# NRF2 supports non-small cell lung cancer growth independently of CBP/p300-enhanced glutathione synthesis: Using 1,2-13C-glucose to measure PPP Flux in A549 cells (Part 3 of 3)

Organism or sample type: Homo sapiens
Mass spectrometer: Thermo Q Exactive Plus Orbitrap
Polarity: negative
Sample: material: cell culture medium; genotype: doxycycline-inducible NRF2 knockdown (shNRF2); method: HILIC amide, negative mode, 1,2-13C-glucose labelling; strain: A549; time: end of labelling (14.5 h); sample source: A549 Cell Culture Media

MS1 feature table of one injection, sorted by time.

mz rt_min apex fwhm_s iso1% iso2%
334.938 5.22 8.6e4 9 - -
248.846 5.22 7.8e4 15 - -
60.019 5.23 2.1e5 2 - -
125.899 5.23 2.8e5 4 - -
306.251 5.23 1.4e5 2 - -
116.923 5.23 8.3e4 2 - -
217.011 5.24 1.4e5 5 - -
211.931 5.24 8.3e4 13 - -
246.937 5.24 8.5e4 21 - -
169.876 5.25 2.1e5 2 - -
383.317 5.26 3.2e5 18 - -
336.898 5.26 9.0e4 2 - -
383.066 5.27 3.6e5 17 - -
169.876 5.28 2.0e5 3 - -
125.899 5.28 2.8e5 5 - -
135.944 5.29 1.0e6 5 - -
389.063 5.29 1.3e5 5 - -
225.186 5.29 8.2e4 11 - -
288.909 5.29 1.6e5 43 - -
371.058 5.29 7.6e4 3 - -
147.029 5.29 1.4e5 23 - -
109.039 5.29 7.9e4 9 - -
123.901 5.30 7.7e5 33 - -
288.291 5.30 1.5e5 2 - -
383.818 5.30 1.1e5 2 - -
125.899 5.30 3.1e5 6 - -
142.015 5.30 2.9e5 12 - -
518.752 5.31 8.0e4 2 - -
217.011 5.32 1.5e5 2 - -
388.561 5.32 1.3e5 6 - -
222.968 5.32 8.4e4 17 - -
65.013 5.33 1.5e6 9 - -
237.951 5.33 2.2e5 78 - -
154.938 5.33 1.0e5 10 - -
155.007 5.33 9.0e4 7 - -
135.944 5.34 9.2e5 1 - -
120.021 5.34 2.0e5 2 - -
362.733 5.34 8.2e4 5 - -
410.585 5.34 7.9e4 5 - -
278.000 5.34 1.0e6 80 - -
211.170 5.34 8.6e4 7 - -
129.055 5.34 4.2e5 60 - -
220.970 5.35 1.5e5 32 - -
116.933 5.35 4.2e5 1 - -
298.060 5.35 7.8e4 37 - -
120.021 5.37 2.5e5 3 - -
62.002 5.37 1.9e5 2 - -
76.969 5.37 1.2e5 31 - -
310.848 5.37 8.5e4 4 - -
420.902 5.37 7.7e4 9 - -
307.957 5.37 7.5e4 40 - -
315.928 5.38 1.6e5 63 - -
123.901 5.39 7.1e5 5 - -
60.019 5.39 2.3e5 3 - -
311.902 5.39 7.7e4 19 - -
65.013 5.39 1.1e6 2 - -
169.877 5.41 2.1e5 6 - -
94.979 5.41 1.2e6 4 - -
125.899 5.42 3.0e5 1 - -
295.920 5.42 1.4e5 37 - -
155.063 5.42 9.8e4 5 - -
283.046 5.42 9.5e4 4 - -
217.106 5.42 7.9e4 6 - -
116.933 5.42 4.5e5 7 - -
155.007 5.42 9.6e4 6 - -
120.021 5.42 1.8e5 2 - -
136.990 5.43 4.6e5 86 - -
116.968 5.43 9.2e4 5 - -
135.944 5.44 1.0e6 4 6 -
125.899 5.44 2.5e5 2 - -
216.992 5.44 8.3e4 11 - -
169.876 5.44 2.0e5 7 - -
120.021 5.44 1.8e5 2 - -
297.171 5.44 8.2e4 6 - -
183.102 5.44 7.6e4 13 - -
202.026 5.45 1.0e5 1 - -
125.899 5.47 2.4e5 3 - -
217.011 5.47 1.5e5 3 - -
283.046 5.48 9.6e4 5 - -
123.901 5.50 7.7e5 9 - -
62.984 5.50 1.2e5 42 - -
137.026 5.50 9.6e4 13 - -
60.031 5.50 1.5e5 3 - -
132.867 5.50 1.2e5 16 - -
116.969 5.50 9.1e4 3 - -
155.064 5.50 8.6e4 3 - -
372.068 5.50 7.9e4 2 - -
518.417 5.50 7.7e4 2 - -
120.021 5.51 2.0e5 2 - -
95.980 5.51 7.8e4 8 - -
135.944 5.51 1.1e6 3 - -
125.899 5.51 3.1e5 5 - -
158.988 5.51 7.7e4 5 - -
94.979 5.52 1.3e6 6 - -
282.796 5.52 1.3e5 2 - -
325.967 5.53 9.1e4 14 - -
155.063 5.53 8.3e4 3 - -
250.361 5.53 7.9e4 3 - -
116.933 5.54 4.5e5 4 - -
309.171 5.55 9.0e4 9 - -
155.007 5.55 8.8e4 5 - -
328.070 5.56 1.2e5 43 - -
105.988 5.56 7.7e4 2 - -
94.979 5.56 1.1e6 3 - -
279.997 5.56 9.6e4 59 - -
65.013 5.57 1.2e6 8 - -
116.933 5.58 4.5e5 2 - -
116.968 5.58 8.5e4 5 - -
120.021 5.59 1.7e5 5 - -
135.944 5.59 9.0e5 2 - -
155.063 5.59 9.2e4 6 - -
288.040 5.60 1.5e5 4 - -
125.899 5.61 2.9e5 5 - -
129.018 5.61 1.2e5 3 - -
169.876 5.61 1.9e5 6 - -
137.026 5.61 7.8e4 4 - -
155.007 5.62 9.4e4 10 - -
120.021 5.62 1.5e5 2 - -
135.944 5.63 8.6e5 4 - -
125.899 5.63 2.6e5 2 - -
217.011 5.63 1.7e5 7 - -
116.933 5.63 4.3e5 3 - -
456.995 5.64 1.1e5 47 - -
143.990 5.64 7.5e4 35 - -
169.876 5.65 1.8e5 2 - -
120.021 5.65 1.1e5 4 - -
117.927 5.66 1.2e6 5 - -
125.899 5.67 2.7e5 4 - -
155.064 5.67 9.0e4 3 - -
116.968 5.67 7.7e4 6 - -
217.011 5.68 1.3e5 4 - -
94.979 5.69 1.2e6 11 5 -
305.023 5.69 1.1e5 17 - -
327.086 5.70 1.5e5 52 - -
123.901 5.70 8.2e5 7 - -
137.026 5.70 9.6e4 13 - -
388.561 5.70 8.7e4 6 - -
377.731 5.71 1.3e5 2 - -
239.201 5.71 8.1e4 7 - -
116.933 5.71 4.4e5 9 - -
169.876 5.72 1.7e5 4 - -
154.939 5.72 9.4e4 9 - -
116.887 5.72 7.5e4 5 - -
125.899 5.76 2.8e5 8 - -
155.063 5.77 9.8e4 8 - -
155.007 5.77 9.5e4 3 - -
217.011 5.78 1.4e5 4 - -
123.901 5.79 8.0e5 3 - -
425.123 5.79 3.0e5 43 - -
121.029 5.80 3.6e5 1 - -
61.971 5.80 2.3e5 3 - -
116.933 5.80 4.4e5 5 - -
117.927 5.81 8.3e5 2 - -
169.876 5.81 1.6e5 8 - -
155.007 5.81 1.0e5 9 - -
217.011 5.83 1.4e5 7 - -
117.927 5.84 7.5e5 2 - -
398.124 5.84 3.8e5 59 20 -
369.097 5.84 1.5e5 36 - -
355.081 5.85 7.5e4 49 - -
117.927 5.86 7.2e5 2 - -
127.896 5.87 1.5e5 87 - -
123.901 5.88 8.0e5 4 - -
116.933 5.88 4.0e5 1 - -
125.899 5.88 3.1e5 14 - -
169.876 5.88 1.7e5 2 - -
169.877 5.90 1.7e5 7 - -
96.968 5.90 1.5e6 1 - -
469.161 5.91 1.3e5 13 - -
154.940 5.92 7.6e4 2 - -
123.901 5.92 8.5e5 5 - -
115.039 5.93 5.4e5 16 - -
224.989 5.93 3.9e5 12 - -
147.011 5.93 4.9e5 78 - -
173.103 5.93 2.3e5 17 - -
155.063 5.93 9.6e4 11 - -
155.007 5.93 9.5e4 11 - -
226.985 5.94 7.7e4 7 - -
186.076 5.94 1.4e5 20 - -
217.011 5.96 1.2e5 6 - -
496.160 5.97 1.0e5 14 - -
137.026 5.97 8.6e4 9 - -
154.994 5.99 1.4e5 8 - -
94.979 6.01 1.2e6 1 - -
217.011 6.01 1.2e5 3 - -
117.927 6.03 9.1e5 5 - -
129.055 6.04 4.0e5 53 - -
217.011 6.05 1.4e5 8 - -
282.545 6.05 1.3e5 5 - -
388.562 6.05 7.5e4 5 - -
135.944 6.06 9.0e5 4 - -
94.979 6.06 1.1e6 2 - -
269.212 6.06 8.3e4 2 - -
125.899 6.07 2.1e5 2 - -
511.425 6.07 1.0e5 18 - -
116.968 6.08 8.4e4 5 - -
135.944 6.08 9.6e5 1 - -
76.969 6.08 1.2e5 7 - -
155.063 6.08 9.0e4 5 - -
136.990 6.08 4.6e5 12 - -
329.030 6.09 1.7e5 35 - -
94.979 6.10 1.2e6 4 3 -
383.317 6.10 1.4e5 2 - -
99.924 6.10 1.1e5 9 - -
155.007 6.11 1.0e5 7 - -
146.907 6.11 8.9e4 25 - -
123.901 6.11 6.2e5 5 - -
325.311 6.11 9.1e4 6 - -
136.990 6.12 4.6e5 4 - -
135.944 6.12 1.1e6 3 - -
116.933 6.12 4.7e5 15 - -
125.899 6.13 2.1e5 3 - -
65.013 6.13 1.2e6 55 - -
137.939 6.13 4.3e5 10 - -
76.968 6.13 1.1e5 1 - -
94.979 6.14 1.2e6 2 6 -
365.054 6.15 2.6e5 45 - -
125.899 6.15 2.3e5 3 - -
116.968 6.15 8.0e4 3 - -
155.063 6.15 7.9e4 3 - -
115.919 6.15 9.4e4 17 - -
116.933 6.16 4.2e5 3 - -
288.040 6.16 8.0e4 5 - -
243.033 6.17 1.6e5 15 - -
216.992 6.17 8.6e4 39 - -
377.396 6.18 2.2e5 13 - -
248.987 6.19 7.5e4 7 - -
116.933 6.19 4.1e5 2 - -
125.899 6.19 2.2e5 3 - -
374.992 6.20 3.5e5 123 - -
328.046 6.20 1.4e5 10 - -
365.556 6.20 1.1e5 26 49 -
388.562 6.20 8.7e4 2 - -
279.000 6.20 1.1e5 4 - -
376.734 6.20 9.7e4 5 - -
164.011 6.21 2.9e5 53 - -
125.899 6.22 2.1e5 2 - -
137.026 6.22 8.1e4 1 - -
135.944 6.23 1.2e6 8 - -
377.731 6.23 8.8e4 4 - -
383.568 6.23 8.1e4 3 - -
116.933 6.23 4.3e5 2 - -
377.062 6.23 3.3e5 19 - -
511.090 6.23 9.7e4 13 - -
364.562 6.24 8.2e4 23 37 -
117.927 6.25 1.3e6 14 - -
116.933 6.25 4.7e5 2 - -
383.066 6.25 1.4e5 6 - -
384.724 6.25 8.1e4 3 - -
112.954 6.26 3.4e5 36 - -
282.545 6.26 1.7e5 1 - -
125.899 6.27 2.2e5 2 - -
137.026 6.27 9.3e4 4 - -
76.969 6.27 1.2e5 9 - -
60.019 6.29 2.1e5 2 - -
125.899 6.29 2.1e5 3 - -
116.968 6.29 8.8e4 10 - -
60.031 6.29 1.5e5 10 - -
116.933 6.30 4.3e5 4 - -
123.901 6.30 5.9e5 2 - -
155.063 6.30 9.6e4 10 - -
94.979 6.31 1.3e6 17 - -
217.011 6.31 1.4e5 6 - -
282.795 6.31 1.0e5 5 - -
155.007 6.31 1.0e5 16 - -
61.019 6.32 1.6e5 1 - -
135.944 6.33 1.2e6 8 - -
125.899 6.36 2.5e5 7 - -
116.923 6.36 8.0e4 5 - -
60.031 6.36 1.4e5 3 - -
76.969 6.36 1.2e5 4 - -
155.063 6.36 8.6e4 5 - -
116.968 6.36 8.5e4 5 - -
116.886 6.38 9.5e4 8 - -
116.933 6.39 4.3e5 4 - -
125.899 6.39 2.2e5 2 - -
217.011 6.39 1.5e5 3 - -
155.007 6.39 1.0e5 4 - -
376.734 6.40 9.1e4 2 - -
383.568 6.40 8.2e4 3 - -
99.924 6.41 1.3e5 20 - -
154.938 6.41 1.1e5 9 - -
217.011 6.42 1.3e5 2 - -
384.389 6.43 1.1e5 7 - -
137.026 6.43 8.8e4 5 - -
137.939 6.43 4.9e5 25 - -
125.899 6.43 1.9e5 3 - -
116.923 6.43 8.3e4 4 - -
137.026 6.44 8.6e4 2 - -
155.063 6.45 1.0e5 9 - -
130.991 6.45 7.8e4 22 - -
116.968 6.46 9.4e4 9 - -
94.979 6.46 1.1e6 1 - -
116.933 6.46 4.5e5 9 - -
384.724 6.47 8.2e4 2 - -
217.011 6.48 1.4e5 2 - -
125.899 6.49 1.8e5 3 - -
99.924 6.49 1.4e5 8 - -
217.011 6.49 1.3e5 1 - -
76.969 6.49 1.2e5 6 - -
154.940 6.49 9.0e4 3 - -
135.944 6.50 1.2e6 3 - -
125.899 6.50 2.3e5 2 - -
120.021 6.50 1.2e5 5 - -
142.016 6.50 1.4e5 13 - -
243.368 6.50 1.2e5 5 - -
154.994 6.51 1.4e5 35 - -
137.026 6.51 1.0e5 7 - -
125.899 6.53 1.9e5 1 - -
136.990 6.54 5.4e5 23 - -
125.899 6.55 1.9e5 1 - -
154.938 6.56 1.0e5 5 - -
155.008 6.56 1.0e5 3 - -
116.886 6.56 9.4e4 4 - -
125.899 6.57 1.8e5 2 - -
135.944 6.58 1.2e6 2 - -
116.933 6.58 4.4e5 4 - -
383.066 6.58 1.8e5 1 - -
76.969 6.59 1.3e5 10 - -
116.969 6.59 9.2e4 3 - -
123.901 6.60 5.4e5 3 - -
116.968 6.60 9.2e4 1 - -
125.899 6.61 1.7e5 2 - -
217.011 6.61 1.3e5 3 - -
155.064 6.61 1.0e5 6 - -
135.944 6.61 1.2e6 4 - -
282.545 6.61 1.2e5 5 - -
96.968 6.64 1.3e6 1 - -
125.899 6.64 1.8e5 1 - -
383.317 6.64 1.4e5 3 - -
116.968 6.64 9.1e4 2 - -
116.933 6.64 3.7e5 2 - -
155.006 6.64 1.0e5 7 - -
252.924 6.64 8.2e4 21 - -
137.026 6.65 8.5e4 10 - -
125.899 6.66 1.5e5 1 - -
134.046 6.67 5.6e5 54 - -
217.011 6.67 1.1e5 2 - -
377.731 6.67 8.6e4 2 - -
96.968 6.68 1.4e6 14 - -
125.899 6.68 2.3e5 6 - -
155.063 6.69 1.0e5 5 - -
76.969 6.69 1.4e5 2 - -
217.011 6.70 1.2e5 2 - -
116.933 6.71 3.6e5 3 - -
155.007 6.71 1.1e5 11 - -
217.011 6.73 1.5e5 5 - -
76.969 6.73 1.1e5 3 - -
116.933 6.73 3.3e5 1 - -
118.926 6.74 3.9e5 45 - -
116.969 6.74 9.2e4 2 - -
137.026 6.74 8.4e4 8 - -
154.941 6.75 7.7e4 4 - -
116.968 6.76 9.9e4 6 - -
155.063 6.76 1.1e5 5 - -
377.731 6.77 8.0e4 6 - -
125.899 6.78 1.8e5 4 - -
117.927 6.79 1.5e6 38 - -
134.046 6.79 5.9e5 7 8 -
99.924 6.80 1.5e5 10 - -
136.990 6.81 5.2e5 15 - -
430.835 6.81 7.7e4 6 - -
154.938 6.81 1.1e5 6 - -
60.001 6.82 1.5e5 4 - -
116.886 6.82 9.8e4 6 - -
172.884 6.83 7.7e4 14 - -
135.944 6.83 1.2e6 7 - -
94.979 6.85 1.2e6 2 - -
125.899 6.85 1.7e5 2 - -
172.965 6.86 7.6e4 5 - -
155.063 6.87 1.1e5 4 - -
116.968 6.87 9.6e4 4 - -
173.031 6.87 7.8e4 4 - -
96.968 6.88 1.1e6 2 - -
125.899 6.89 2.2e5 3 - -
76.969 6.89 1.5e5 15 - -
94.979 6.89 1.3e6 3 - -
116.887 6.89 1.0e5 3 - -
155.007 6.89 1.2e5 10 - -
172.964 6.89 8.4e4 1 - -
125.899 6.90 1.7e5 3 - -
155.063 6.93 1.1e5 5 - -
173.030 6.93 7.7e4 5 - -
136.990 6.93 5.6e5 10 - -
377.396 6.93 1.6e5 9 - -
116.968 6.93 9.8e4 9 - -
155.006 6.95 1.1e5 12 - -
94.979 6.95 1.4e6 4 - -
125.899 6.97 1.9e5 5 - -
135.944 6.97 1.4e6 7 - -
137.026 6.98 1.0e5 5 - -
383.066 6.98 1.4e5 2 - -
155.007 6.99 1.2e5 11 - -
172.949 6.99 7.9e4 4 - -
172.964 7.01 9.1e4 4 - -
217.011 7.01 1.2e5 8 - -
137.026 7.01 8.7e4 4 - -
116.933 7.02 3.8e5 8 - -
125.899 7.03 1.8e5 3 - -
243.033 7.03 1.3e5 3 48 -
